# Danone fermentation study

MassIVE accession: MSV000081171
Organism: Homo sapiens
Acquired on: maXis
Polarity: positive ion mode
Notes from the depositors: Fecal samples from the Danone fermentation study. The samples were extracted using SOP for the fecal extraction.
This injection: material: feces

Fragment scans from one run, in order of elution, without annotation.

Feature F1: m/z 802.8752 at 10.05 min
802.8788:100 226.9505:83 430.9177:45 800.5480:27 158.9654:23 362.9249:20 668.1220:19 227.9517:18 801.2124:16 783.8771:15 800.9057:14 783.5303:11 498.9615:10 759.5033:10 800.8679:10 435.2919:9 578.9545:9 733.9909:9 784.2074:8 784.1874:8 343.2322:8 789.3481:8 193.1284:7 294.9288:7 498.8703:7 799.6793:7 794.0517:7 309.2636:7 687.4683:7 566.8884:6 667.4600:6

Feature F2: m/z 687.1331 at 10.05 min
667.7903:100 667.4534:97 668.1255:53 685.4361:24 668.4684:15 687.1388:9 668.7946:8 668.4142:7 667.0997:6 668.2404:4 666.7739:3 667.6895:3 226.9490:3 667.9871:3 216.9251:2 683.4518:2 643.3995:2 668.0325:2 561.3486:2 666.1079:2 667.3386:2 269.1792:1 158.9684:1 671.1221:1 243.9301:1 614.1013:1 663.9213:1 667.9269:1

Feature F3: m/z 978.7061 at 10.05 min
226.9520:100 975.1616:35 430.9130:34 621.4219:22 157.1218:18 175.1294:18 795.5485:17 215.1446:17 362.9245:16 505.3580:15 679.4635:15 563.3699:14 302.2127:14 974.6552:14 975.6855:14 203.1376:13 337.0995:13 99.0792:12 233.1771:12 976.9955:11 974.1517:11 310.2267:11 770.8315:11 854.5970:11 680.4788:10 838.8430:10 216.9202:9 243.9429:9 853.5957:9 294.9356:9 311.2394:9 706.8893:9 622.4261:9 737.5145:9 265.9686:8 702.8662:8

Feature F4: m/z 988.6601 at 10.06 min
988.6622:100 226.9504:16 965.6544:14 966.1669:8 986.1999:8 986.6813:7 966.6625:6 563.3808:6 362.9268:5 371.2387:4 679.4672:4 621.4240:4 271.1443:4 705.4402:4 737.5049:3 911.6289:3 197.1124:3 795.5385:3 853.5953:3 387.2342:3 667.4540:3 967.1756:3

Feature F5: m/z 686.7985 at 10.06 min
667.4583:100 667.7913:81 668.1226:46 686.7999:29 668.4594:19 226.9543:5 666.7710:4 668.7892:3 447.9052:3 216.9273:3 667.3679:3 667.6866:3 667.1422:2 667.1052:2 669.1317:2 667.8972:2 667.9427:2 158.9655:2 644.5486:2 668.7221:2 683.4524:2 633.3641:2 661.7639:2 666.9208:2 495.3315:1 662.2765:1 669.4945:1

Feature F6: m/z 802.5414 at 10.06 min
802.5370:100 226.9515:88 430.9088:22 158.9634:16 783.8622:16 362.9240:15 787.5410:11 294.9286:10 800.8946:9 498.8920:9 216.9202:9 784.1997:8 801.0348:8 392.8820:7 117.0962:7 782.3068:7 668.1251:6 90.9767:6 667.7805:6 353.9424:6 448.9350:6 517.5807:6 669.1141:6 703.1880:6 783.8069:5 799.5334:5 800.5242:5 220.7645:5 507.8139:5 229.1373:5 784.5344:5

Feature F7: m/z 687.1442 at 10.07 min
667.4593:100 667.7933:83 687.1429:40 668.1264:39 668.4673:27 685.4389:17 668.8042:6 666.7759:6 158.9604:5 667.7216:4 667.1092:4 226.9536:3 683.4311:3 667.1907:3 685.3239:2 673.4642:2 603.4106:2 684.4329:2 685.2310:2 668.3214:2 667.6320:2 684.7932:2 643.4421:2 503.3164:2 669.1493:2 663.2684:2 667.8806:2

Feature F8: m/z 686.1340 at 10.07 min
667.4597:100 667.7969:91 668.1274:48 686.1416:23 668.4712:17 683.4414:7 226.9553:7 667.7225:7 90.9767:6 667.3751:6 668.7980:5 667.1241:5 684.4434:5 667.9234:4 667.8744:3 668.7478:3 275.1187:3 634.8931:3 115.0785:3 683.1245:3 87.0442:3 667.2799:3 684.0257:3 158.9610:2 667.6603:2 682.4749:2

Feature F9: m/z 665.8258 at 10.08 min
226.9520:100 505.3333:58 389.2568:57 663.4752:46 362.9286:44 621.4249:40 117.0916:37 331.2116:36 305.8732:36 99.0798:27 247.8299:25 438.7966:25 409.2707:22 363.9162:22 115.0746:21

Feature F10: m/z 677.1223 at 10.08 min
677.1238:100 365.1382:88 337.1059:64 226.9524:26 675.4932:17 675.4541:14 472.9120:13 673.7713:13 674.1223:13 299.1831:12 366.1356:12 575.8892:12 129.9874:12 362.9341:12 215.1411:11 336.9364:11 632.4021:10 158.9618:10 200.9583:10 286.8654:10 341.2188:10 406.0011:10 380.2472:9 631.4033:9 663.4507:9 662.4511:8 318.6580:8 387.2307:8 459.3050:8 657.0079:8

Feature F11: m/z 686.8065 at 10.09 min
667.7955:100 667.4614:89 686.8102:86 668.1300:77 668.4658:20 226.9502:18 668.7988:11 666.7776:9 668.4125:7 380.2506:5 362.9292:5 684.4632:5 667.0985:4 621.4233:4 669.1518:4 515.8971:4 667.3337:4 668.5611:4 684.8264:4 546.3746:3 683.6188:3 684.9191:3 267.1693:3 667.6650:3

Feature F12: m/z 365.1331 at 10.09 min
365.1369:100 90.9765:21 226.9521:19 158.9643:17 363.2425:3 243.1032:2 142.0681:1 226.9064:1 151.9577:1 169.0660:1 232.0622:1 158.9230:1 159.9667:1 268.0617:1 229.0115:1 163.0765:1 184.8923:1 243.0659:1 305.1301:1 213.0056:1 158.9952:1 342.8343:1

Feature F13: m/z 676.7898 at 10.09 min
676.7959:100 365.1365:82 337.0997:35 631.4087:19 226.9532:19 200.9555:12 472.9008:11 158.9637:10 198.1247:10 675.1631:10 662.2197:8 611.3883:8 632.3962:7 661.4491:7 672.7854:7 255.1670:7 642.0762:6 117.0972:6 361.2543:6 491.0150:6 262.1336:5 646.9283:5 546.3666:5 673.7802:5 295.2048:5 524.5143:5

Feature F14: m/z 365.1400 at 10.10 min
365.1358:100 226.9502:22 90.9770:19 158.9656:9 363.2454:4 230.9921:2 161.0219:1 344.9482:1 363.1670:1 227.9509:1 186.0020:1 227.8926:1 296.8598:1 252.8845:1 186.8980:1 295.1912:1 234.1027:1 314.9809:1 140.9602:1 162.9893:1 243.0754:1 319.9796:1 106.0395:1 297.1155:1

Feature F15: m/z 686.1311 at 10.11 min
667.7930:100 667.4567:78 686.1307:67 668.1287:57 668.4697:14 667.1025:11 247.8394:9 666.7855:9 90.9783:9 683.4437:7 362.9311:7 505.3321:7 204.1373:6 668.7922:6 684.4561:6 677.4586:6 682.7991:6 117.0911:5 226.9514:5 670.4434:5

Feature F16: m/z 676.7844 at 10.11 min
676.7885:100 365.1376:56 337.1066:21 226.9488:13 404.9170:9 336.9210:7 247.8320:7 200.9525:7 247.1609:6 583.3825:6 159.1339:6 673.4902:5 414.2799:5 233.1665:5 270.9702:4 366.1393:4 474.8322:4 549.2767:4 300.7902:4 158.9651:4 365.0824:4 267.1664:4 409.2726:4 524.3589:4 423.2243:3 631.3914:3

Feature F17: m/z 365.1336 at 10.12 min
365.1359:100 90.9767:17 226.9501:12 158.9627:8 363.2467:4 319.8608:1 343.2298:1 363.2112:1 227.9502:1 105.0334:1 159.9671:1 230.9770:1 225.9719:1 154.1127:1 129.9826:1 346.9108:1 158.0908:1 363.1237:1 90.9478:1 163.0714:1 243.1034:1 189.0520:1 243.0657:1 296.9936:1

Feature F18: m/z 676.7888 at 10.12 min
676.7888:100 365.1359:67 337.1013:42 366.1410:23 226.9458:18 631.4045:14 158.9642:13 338.1097:8 506.8581:7 488.9011:7 669.9460:7 119.0607:6 467.2490:6 272.1797:6 437.2212:6 581.5926:6 186.1216:5 472.9181:5 649.2804:5 673.7901:5 640.4171:5 214.9840:5 505.3329:5 247.1552:5 340.0313:5 305.8656:5 379.1380:5 438.7971:5

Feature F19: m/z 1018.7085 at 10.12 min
1018.7005:100 989.6842:26 226.9496:19 990.1871:19 990.7117:8 988.6503:8 1016.7121:6 989.1686:5 158.9649:4 430.9031:4 498.8990:3 910.9308:3 473.9042:3 991.4503:3 1015.1757:3 203.0629:3 1015.7191:3 197.1180:3 990.5916:3 122.9852:3 548.8284:3 621.4221:3 991.1885:3 200.9489:3 362.9233:3 440.9570:3 1017.1844:3 284.9533:2 783.5434:2 956.1492:2 679.4642:2 823.9219:2 541.8132:2 855.8399:2 488.8633:2 903.4813:2

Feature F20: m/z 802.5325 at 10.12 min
802.5412:100 226.9511:70 430.9102:24 800.5426:14 362.9260:14 498.9005:10 158.9694:9 798.4993:9 799.5212:9 783.5393:8 787.8510:8 566.8959:8 634.8752:7 748.5080:7 800.8947:6 233.1855:6 800.4167:5 800.8080:5 363.9288:5 516.8568:5 87.0369:5 786.8484:5 500.9212:5 799.8425:5 798.8893:5 700.8069:4 749.6071:4 784.5560:4

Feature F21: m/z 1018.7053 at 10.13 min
1018.7056:100 226.9520:18 989.6801:15 990.6953:8 990.1682:7 988.6567:5 989.1599:5 995.1724:5 1016.7148:4 1015.6873:4 1016.2552:4 619.4025:4 994.6760:3 896.7585:3 158.9614:3 566.8892:3 1017.1797:3 355.2591:3 719.8512:3 286.8895:2 362.9368:2 200.1189:2 583.8860:2 991.0644:2 1012.2040:2 404.9183:2 456.8333:2 982.0236:2 1010.0962:2 713.9724:2 226.8870:2 117.0909:2 226.9256:2 351.2201:2 752.7932:2 850.0739:2

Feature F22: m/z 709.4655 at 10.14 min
687.1347:100 686.8033:94 687.4708:35 687.8045:34 365.1357:29 686.1321:24 706.4704:18 705.7899:14 707.4549:14 688.1332:13 709.4616:13 686.4555:13 687.4307:12 707.4946:12 162.9973:12 706.7859:11 226.9556:10 706.1448:10 298.9706:10 158.9653:9 90.9770:9 667.4521:9 706.2413:8 705.4377:8 430.9100:7 472.8945:7 707.1677:7 366.1435:7 211.8439:6 503.3158:6 96.9200:6 680.9278:6 687.0562:6 706.3708:5

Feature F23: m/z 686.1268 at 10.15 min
686.1272:100 667.4598:40 667.7889:25 668.1220:13 683.4423:9 684.4639:8 226.9489:7 305.8711:6 668.4751:5 87.0450:4 117.0878:4 331.2228:4 679.4620:4 667.7261:4 233.1718:4 90.9765:4 157.1203:4 286.8668:3 329.1893:3

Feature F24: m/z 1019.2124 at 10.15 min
1019.2114:100 1017.6888:40 226.9507:14 989.6918:10 990.6920:8 990.1772:7 995.1962:5 158.9645:5 1017.2268:4 1016.7228:4 337.1059:3 294.9421:3 216.9213:3 1015.7748:3 362.9261:3 990.6207:3 989.1792:2 336.9201:2 1000.9500:2 1016.2307:2 182.9511:2 994.6614:2 447.9154:2 931.1153:2 702.8636:2 1011.0048:2 661.4699:2 200.9537:2 430.9159:2 990.2657:2 826.9964:2 995.6931:2 1006.4532:2 159.1416:2 1015.2161:2 331.0175:2

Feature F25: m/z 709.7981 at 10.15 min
687.1356:100 686.8009:81 687.4752:80 687.8079:38 365.1349:24 686.4551:19 226.9479:17 707.4823:13 667.7820:12 688.1337:12 298.9742:10 706.4706:10 158.9634:9 337.0971:8 366.1426:7 200.9532:7 706.7878:6 434.9428:6 686.1351:5 239.7827:5 686.9716:5 330.1733:5 672.7932:5 705.8220:5 687.8821:5 682.6123:4 707.5853:4 695.5998:4 152.9751:4

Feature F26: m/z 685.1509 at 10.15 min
667.4526:100 667.7874:55 505.3304:37 668.1208:31 226.9512:26 525.3458:25 683.4401:19 186.1210:19 117.0915:18 329.1976:18 621.4222:18 273.1776:18 244.1636:18 286.8591:17 158.9705:16 247.8213:16 622.4163:15

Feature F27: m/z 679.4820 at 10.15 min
677.1246:100 676.7909:96 677.4498:64 365.1362:54 677.7872:30 226.9492:23 337.1012:20 366.1358:17 267.1781:15 467.3051:11 117.0937:10 676.4468:9 677.3342:7 389.2491:7 409.2633:7 338.1079:7 503.3160:7 286.1865:6 135.0018:6 273.1825:6 447.3083:6 675.9609:6 677.5311:5 238.9544:5 186.1283:5 235.1554:5 87.0459:5 215.1436:5 305.8639:5 362.9248:5 99.0794:4 132.9874:4 158.9581:4 200.9516:4 216.9229:4 301.1948:4

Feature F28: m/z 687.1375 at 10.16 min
687.1392:100 685.4368:9 667.4579:4 667.7923:4 668.1208:1 186.1239:1 685.1514:1 247.8285:1 679.4650:1 668.4573:1 267.1746:1 273.1885:1 158.9628:1 81.0315:1 621.4124:1 447.9083:1 380.2442:1 389.2463:1 117.0925:1 305.8728:1 525.8529:1 244.1699:1

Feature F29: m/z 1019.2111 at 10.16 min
1019.2141:100 1017.6886:48 226.9480:9 989.6714:5 989.1642:4 994.6734:3 158.9658:3 1016.7601:3 1016.2391:3 995.1880:3 1015.2152:2 1015.7053:2 1016.7181:2 990.1712:2 430.9211:2 1017.2369:2 684.8425:2 737.5007:2 1015.1749:2 966.6655:2 1011.9937:1 150.1324:1 90.9793:1 472.2920:1 957.1141:1 972.0494:1 503.3303:1 924.5957:1 975.1708:1 991.2401:1 533.3967:1 292.1651:1 362.9136:1 404.9276:1 943.1683:1 990.6902:1

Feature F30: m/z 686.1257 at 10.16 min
686.1263:100 226.9521:9 447.2975:7 667.4472:6 667.7916:6 668.1176:6 505.3348:6 305.8739:5 325.2281:5 620.4122:4 247.8315:4 313.2007:4 661.4615:4 389.2533:4 467.8149:3 243.9467:3

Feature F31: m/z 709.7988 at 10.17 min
686.8033:100 687.1351:99 687.4706:68 687.8085:32 686.1271:27 365.1315:19 686.4649:18 688.1442:13 707.4852:9 706.1459:7 226.9503:7 286.7774:5 688.4704:5 667.7968:4 686.6985:4 366.1335:4 667.4456:4 688.4329:4 642.5905:4 158.9633:4 200.9537:3 299.1205:3 699.1185:3 445.2884:3 669.4684:3 411.2356:3 404.9151:3 664.0059:3 706.4642:3 365.1694:3 395.0384:3 688.0529:3 509.8556:3 598.2650:3 666.5486:3 508.8897:3

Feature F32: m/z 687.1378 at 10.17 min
687.1387:100 685.4390:7 667.4576:2 667.7940:2 447.2923:1 621.4241:1 226.9508:1 668.1317:1 305.8755:1 117.0896:1 267.1775:1 409.2631:1 389.2447:1 667.4065:1 325.2172:1 679.4586:1 680.4709:1 99.0787:1 684.8206:1 505.3408:1 438.8061:1 684.7790:1 685.1467:1 671.4647:1

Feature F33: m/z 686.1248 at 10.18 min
686.1251:100 667.7952:19 667.4551:11 158.9660:9 563.3818:8 99.0805:8 87.0458:7 117.0903:7 683.4200:6 679.4620:6 681.5798:6 81.0305:5 525.8562:5 215.1495:5 267.1698:5 313.2021:5 371.2413:5 467.8187:5 554.3722:5 387.2417:5

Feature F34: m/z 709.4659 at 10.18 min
687.1402:100 686.7996:79 687.4722:72 687.8039:24 688.1481:17 686.4585:15 365.1330:13 686.1283:9 226.9511:7 707.4885:6 688.4884:6 366.1374:5 667.4507:5 705.8289:5 337.1047:4 687.2457:4 706.1392:4 667.7970:4 706.4669:4 709.4556:4 200.9530:3 638.9194:3 687.0173:3 90.9737:3 302.9932:3 692.2452:3 472.9117:3 545.3608:3 706.0724:3 572.9362:3 647.9553:2 687.0726:2 707.5765:2

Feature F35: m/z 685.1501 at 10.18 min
685.1479:100 226.9484:91 667.7904:60 409.2647:54 447.2973:47 305.8703:44 467.3035:43 215.1451:43 379.2345:41 525.3455:40 389.2607:39 438.7885:38 380.2448:34 351.7295:34

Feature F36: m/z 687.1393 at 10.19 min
687.1387:100 685.4361:5 667.7941:2 684.8073:1 667.4468:1 186.1249:1 679.4629:1 685.1434:1 99.0809:1 215.1458:1 447.2928:1 267.1814:1 438.2939:1 233.1756:1 668.1304:1 684.9877:1 467.3132:1 684.4597:1

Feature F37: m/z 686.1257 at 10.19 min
686.1262:100 679.4697:10 667.4594:9 667.7934:8 273.1676:6 683.4388:6 81.0310:5 226.9522:5 305.8642:5 389.2630:5 621.4171:4 447.2939:4 505.3432:4 325.2206:4 467.8064:4 175.1340:4 255.1499:4

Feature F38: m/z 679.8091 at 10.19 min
676.7880:100 365.1361:89 677.1263:89 677.4614:84 677.4130:67 337.1061:53 677.7964:42 438.2911:25 380.2458:23 267.1761:23 467.3109:23 676.4604:22 366.1418:22 621.4194:21 175.1348:21 117.0916:20 247.8306:19 409.2705:17 678.1214:17 583.3862:15 226.9508:14 87.0467:14 158.9624:12 247.1621:12 90.9764:11 496.3393:11 228.8210:11 563.3736:11 389.2505:11 338.1046:10 115.0717:10 677.0530:10 306.2051:10 362.9281:10 496.8260:9 676.6907:9

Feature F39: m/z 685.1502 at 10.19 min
447.2972:100 226.9507:85 175.1359:69 267.1709:65 621.4084:64 667.4579:64 117.0922:60 467.8152:59 81.0337:59 233.1750:59 683.4383:56 685.1548:55 305.8705:55 679.4751:55 603.4084:54 306.1962:54 325.2235:46 622.4221:46 564.3867:43 438.2820:41

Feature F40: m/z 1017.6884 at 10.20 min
1017.6880:100 994.6816:8 995.1695:8 158.9639:7 1015.6996:7 226.9511:7 90.9756:5 1015.2076:5 995.6700:5 996.1988:4 988.6620:4 990.2026:4 1015.6391:4 505.3404:4 911.6245:3 561.3583:3 430.9138:3 87.0440:3 1015.3570:3 971.6616:3 362.9158:3 1012.7968:2 965.7106:2 198.1258:2 313.2043:2 331.2068:2 854.5896:2
